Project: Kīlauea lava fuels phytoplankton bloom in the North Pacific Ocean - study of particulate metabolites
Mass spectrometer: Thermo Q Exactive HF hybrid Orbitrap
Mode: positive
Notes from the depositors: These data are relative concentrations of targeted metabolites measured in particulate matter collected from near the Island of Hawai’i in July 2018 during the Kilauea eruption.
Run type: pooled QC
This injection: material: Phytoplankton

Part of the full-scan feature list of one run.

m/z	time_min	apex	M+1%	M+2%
123.0406	0.52	1.5e7	-	-
94.0456	0.52	3.3e6	-	-
111.0206	0.52	2.1e6	-	-
171.9930	0.53	2.5e6	-	-
128.9509	0.53	2.3e6	2	-
172.9564	0.53	1.8e6	-	-
186.9563	0.53	1.3e6	3	-
113.9640	0.53	5.5e6	2	-
118.0865	0.53	2.4e6	5	-
199.9880	0.53	2.2e6	5	-
98.5125	0.53	2.1e6	-	-
148.9771	0.53	1.3e6	2	-
194.1177	0.53	1.1e6	10	-
169.9774	0.53	1.1e6	-	-
176.9719	0.53	1.1e6	-	-
110.0204	0.55	3.7e6	-	-
154.9902	0.56	3.8e6	4	-
131.9744	0.56	1.1e6	-	-
118.0654	0.57	1.6e6	-	-
182.9852	0.57	1.6e6	-	-
212.0741	0.57	1.4e6	10	-
102.0918	0.57	1.0e6	5	-
143.0396	0.57	4.3e6	3	-
158.0029	0.57	3.5e6	-	-
120.0238	0.57	3.1e6	-	-
144.9822	0.57	2.2e6	-	-
130.0081	0.57	1.9e6	-	-
93.0219	0.57	1.3e6	-	-
100.0761	0.57	1.2e6	-	-
148.0185	0.57	1.1e6	-	-
141.0065	0.58	3.9e6	-	-
159.0171	0.58	2.3e6	-	-
182.0330	0.58	2.3e6	-	-
143.0038	0.58	1.4e6	-	-
265.0158	0.59	2.6e7	23	28
241.9998	0.59	1.8e7	22	26
223.9892	0.59	3.2e6	-	-
198.4793	0.59	2.9e6	-	-
190.4905	0.59	2.6e6	33	-
187.9878	0.59	2.1e6	-	-
218.9838	0.59	1.7e6	-	-
165.0510	0.59	1.6e6	-	-
102.9707	0.59	1.4e6	-	-
200.0769	0.59	1.2e6	-	-
256.4860	0.59	1.1e6	-	-
168.0254	0.59	9.8e5	-	-
151.0353	0.59	3.3e8	5	15
128.0194	0.59	1.2e8	2	14
110.0091	0.59	5.8e7	2	11
152.0362	0.59	4.4e7	8	5
125.9864	0.59	3.4e7	2	-
167.0129	0.59	3.2e7	5	-
129.0203	0.59	1.4e7	7	-
211.0038	0.59	1.2e7	34	-
143.9969	0.59	1.0e7	-	-
192.0619	0.59	1.0e7	7	15
169.0459	0.59	7.9e6	11	12
146.0299	0.59	6.5e6	14	12
111.0099	0.59	6.1e6	-	-
199.4958	0.59	5.9e6	35	-
259.4643	0.59	5.3e6	-	-
180.0730	0.59	5.3e6	13	-
212.0025	0.59	3.9e6	29	-
260.4628	0.59	3.8e6	29	-
218.9925	0.59	3.5e6	-	-
259.9647	0.59	3.4e6	-	-
200.4945	0.59	2.8e6	27	-
91.5429	0.59	2.6e6	-	-
267.4530	0.59	2.6e6	41	-
101.0534	0.59	2.5e6	-	-
262.0497	0.59	2.1e6	-	-
168.5650	0.59	2.1e6	-	-
278.9610	0.59	2.0e6	-	-
207.4846	0.59	2.0e6	-	-
351.4540	0.59	1.8e6	64	-
109.5610	0.59	1.6e6	-	-
352.4526	0.59	1.5e6	50	-
279.9775	0.59	1.5e6	-	-
191.4892	0.59	1.3e6	-	-
273.4617	0.59	1.3e6	-	-
311.6173	0.59	1.3e6	-	-
316.9432	0.59	1.3e6	-	-
156.0141	0.59	1.3e6	-	-
247.9562	0.59	1.3e6	-	-
299.4743	0.59	1.2e6	-	-
339.9460	0.59	1.2e6	62	-
193.0628	0.59	1.2e6	-	-
119.0360	0.59	1.1e6	-	-
316.6107	0.59	1.0e6	-	-
281.4506	0.59	1.0e6	-	-
105.0037	0.59	1.0e6	-	-
208.0395	0.59	1.0e6	-	-
181.0718	0.59	1.0e6	-	-
186.9713	0.59	1.0e6	-	-
195.9766	0.59	1.0e6	-	-
105.4925	0.59	9.8e5	-	-
142.0518	0.60	6.9e6	7	-
270.9722	0.60	5.9e6	25	26
111.0395	0.60	3.8e6	-	-
286.9498	0.60	3.3e6	-	-
338.9295	0.60	2.2e6	52	-
116.0022	0.60	2.0e6	-	-
356.9221	0.60	1.3e6	-	-
339.9279	0.60	1.3e6	-	-
104.0307	0.60	1.2e6	-	-
268.4517	0.60	1.2e6	-	-
258.4966	0.60	1.1e6	-	-
316.2773	0.60	1.0e6	-	-
94.0456	0.60	1.6e8	1	-
100.0248	0.60	5.1e7	3	20
103.0508	0.60	5.0e6	-	-
332.6040	0.60	2.6e6	73	-
431.9359	0.60	2.0e6	37	39
290.9445	0.60	1.9e6	-	-
162.5041	0.60	1.9e6	-	-
197.0063	0.60	1.9e6	-	-
120.0328	0.60	1.8e6	-	-
337.9300	0.60	1.5e6	-	-
111.5327	0.60	1.4e6	-	-
114.4977	0.60	1.1e6	-	-
102.5275	0.60	1.1e6	-	-
211.4793	0.60	1.1e6	-	-
294.4324	0.60	1.0e6	-	-
413.8983	0.60	1.0e6	-	-
123.0405	0.61	4.8e8	4	15
154.0135	0.61	1.1e8	23	-
141.0509	0.61	6.3e7	4	15
164.0669	0.61	6.2e7	5	13
124.0414	0.61	6.2e7	5	5
102.0343	0.61	5.4e7	-	-
95.0444	0.61	3.3e7	-	-
155.0122	0.61	3.1e7	-	-
97.9918	0.61	2.7e7	-	-
142.5056	0.61	2.7e7	-	-
94.5460	0.61	2.5e7	-	-
151.5108	0.61	2.3e7	24	-
182.5156	0.61	1.8e7	-	-
90.5264	0.61	1.6e7	-	-
175.5256	0.61	1.5e7	-	-
94.5472	0.61	1.5e7	-	-
236.9848	0.61	1.4e7	36	-
139.0180	0.61	1.3e7	4	-
118.0352	0.61	7.9e6	-	-
101.0256	0.61	6.9e6	-	-
304.9420	0.61	6.3e6	45	-
133.5003	0.61	6.1e6	-	-
143.0059	0.61	5.9e6	-	-
141.4890	0.61	5.9e6	-	-
225.4767	0.61	4.7e6	32	-
102.5360	0.61	4.3e6	-	-
224.4602	0.61	4.1e6	23	-
242.4841	0.61	3.8e6	32	-
317.4666	0.61	3.4e6	54	-
297.9515	0.61	3.2e6	56	-
305.9403	0.61	2.8e6	37	-
234.4953	0.61	2.8e6	-	-
155.5125	0.61	2.6e6	-	-
183.5144	0.61	2.6e6	-	-
177.0163	0.61	2.5e6	-	-
318.4650	0.61	2.2e6	59	-
331.9380	0.61	2.0e6	87	-
294.4638	0.61	2.0e6	45	-
302.4525	0.61	1.9e6	48	-
226.4753	0.61	1.8e6	-	-
216.4715	0.61	1.6e6	-	-
165.5083	0.61	1.6e6	-	-
183.0160	0.61	1.5e6	-	-
234.9957	0.61	1.5e6	-	-
242.9774	0.61	1.5e6	-	-
134.4991	0.61	1.4e6	-	-
372.9167	0.61	1.3e6	-	-
408.9197	0.61	1.3e6	-	-
221.9707	0.61	1.3e6	-	-
359.4112	0.61	1.3e6	-	-
164.5177	0.61	1.3e6	-	-
350.9128	0.61	1.3e6	-	-
232.4490	0.61	1.3e6	-	-
243.4827	0.61	1.3e6	-	-
324.9318	0.61	1.2e6	-	-
112.9871	0.61	1.2e6	-	-
502.8716	0.61	1.2e6	56	-
235.4939	0.61	1.2e6	-	-
366.9255	0.61	1.1e6	-	-
372.5830	0.61	1.1e6	-	-
238.9819	0.61	1.1e6	-	-
222.5729	0.61	1.1e6	-	-
292.9592	0.61	1.0e6	-	-
286.4437	0.61	9.8e5	-	-
483.3747	0.61	9.7e5	-	-
174.5268	0.61	5.4e7	24	-
202.9973	0.61	5.1e7	3	13
162.0023	0.61	5.0e7	10	-
163.0188	0.61	4.8e7	22	-
150.4944	0.61	2.4e7	9	-
244.9736	0.61	1.0e7	28	-
138.9863	0.61	9.6e6	-	-
143.5044	0.61	6.8e6	-	-
165.0678	0.61	6.8e6	-	-
163.0011	0.61	6.7e6	-	-
147.9916	0.61	6.4e6	-	-
